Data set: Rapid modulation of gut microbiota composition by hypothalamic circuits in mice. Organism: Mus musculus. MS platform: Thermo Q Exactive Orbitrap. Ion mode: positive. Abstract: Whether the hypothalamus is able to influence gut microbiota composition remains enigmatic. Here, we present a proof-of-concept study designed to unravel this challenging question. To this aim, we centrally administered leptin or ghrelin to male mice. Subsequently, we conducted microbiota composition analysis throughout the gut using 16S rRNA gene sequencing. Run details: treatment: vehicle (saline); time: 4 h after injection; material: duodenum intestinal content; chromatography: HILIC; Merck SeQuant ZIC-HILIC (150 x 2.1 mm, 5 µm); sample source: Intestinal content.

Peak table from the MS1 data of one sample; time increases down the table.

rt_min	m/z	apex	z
11.91	76.0214	2.3e5	-
11.91	120.0692	1.0e5	-
11.96	374.2032	2.4e5	-
11.96	76.0570	2.2e5	-
11.96	132.0969	2.1e5	-
11.96	76.0425	2.0e5	-
11.96	76.0353	1.0e5	-
11.96	76.0427	8.3e4	-
11.96	132.1429	7.0e4	-
12.02	177.0247	1.2e6	-
12.02	166.0534	1.1e6	-
12.02	150.0138	8.3e5	-
12.02	191.1026	5.4e5	-
12.02	170.0924	5.4e5	-
12.02	87.0554	4.0e5	-
12.02	175.1077	1.7e5	-
12.02	217.1546	1.6e5	-
12.02	354.3364	1.4e5	-
12.02	123.0918	1.2e5	-
12.02	101.0791	1.1e5	-
12.02	135.0916	1.0e5	-
12.02	77.0913	9.9e4	-
12.02	147.0918	4.4e4	-
12.07	173.0210	1.4e6	-
12.07	133.1055	1.4e6	-
12.07	62.0603	1.2e6	-
12.07	88.0394	8.7e5	-
12.07	114.0619	7.1e5	-
12.07	79.0291	6.5e5	-
12.07	367.1434	6.4e5	1
12.07	116.0342	4.5e5	-
12.07	216.9849	3.6e5	-
12.07	195.0029	3.3e5	-
12.07	164.0918	3.0e5	-
12.07	190.1186	2.6e5	-
12.07	81.9879	2.5e5	-
12.07	98.9842	2.0e5	-
12.07	341.1818	1.8e5	-
12.07	140.0107	1.6e5	-
12.07	74.0237	1.5e5	-
12.07	347.1926	1.4e5	-
12.07	179.1036	1.2e5	-
12.07	130.1087	8.3e4	-
12.07	310.1131	7.6e4	-
12.07	119.0829	6.2e4	-
12.07	138.0662	4.5e4	-
12.13	139.0553	1.4e6	-
12.13	178.0087	4.4e5	-
12.13	507.2409	4.0e5	-
12.13	60.0811	3.0e5	-
12.13	121.0649	2.8e5	-
12.13	126.0219	1.2e5	-
12.13	118.0750	5.3e4	-
12.13	124.0869	5.0e4	-
12.13	156.1018	4.7e4	-
12.18	244.1291	5.5e5	-
12.18	148.0426	2.3e5	-
12.18	120.1018	2.3e5	-
12.18	155.1179	7.2e4	-
12.18	80.9931	6.4e4	-
12.18	102.1278	6.0e4	-
12.23	74.0965	1.5e6	-
12.23	123.0553	1.4e6	-
12.23	244.0943	1.2e6	-
12.23	221.1131	6.5e5	-
12.23	266.0763	6.2e5	-
12.23	388.1728	4.5e5	-
12.23	349.1714	1.4e5	-
12.23	786.5995	9.9e4	-
12.23	146.0601	8.7e4	-
12.23	97.0761	8.2e4	-
12.23	759.5714	8.1e4	-
12.23	226.9514	7.2e4	-
12.23	166.0930	6.8e4	-
12.23	388.2534	5.9e4	-
12.23	166.0967	5.7e4	-
12.23	180.9898	4.6e4	-
12.23	117.0677	4.2e4	-
12.23	127.0615	3.8e4	-
12.29	100.0757	1.5e6	-
12.29	218.1134	5.3e5	-
12.29	152.0221	2.7e5	-
12.29	88.1121	2.6e5	-
12.29	142.1227	1.2e5	-
12.29	128.1072	1.1e5	-
12.29	209.0921	8.0e4	-
12.29	114.0768	6.3e4	-
12.29	170.0812	5.5e4	-
12.29	162.0584	5.5e4	-
12.29	300.2014	5.0e4	-
12.29	86.0236	4.8e4	-
12.29	166.1226	3.6e4	-
12.34	204.0979	6.9e5	-
12.34	349.0541	4.7e5	-
12.34	92.0706	3.4e5	-
12.34	190.1074	3.2e5	-
12.34	249.1078	1.9e5	-
12.34	166.0805	1.5e5	-
12.34	141.0660	1.2e5	-
12.34	166.0789	1.0e5	-
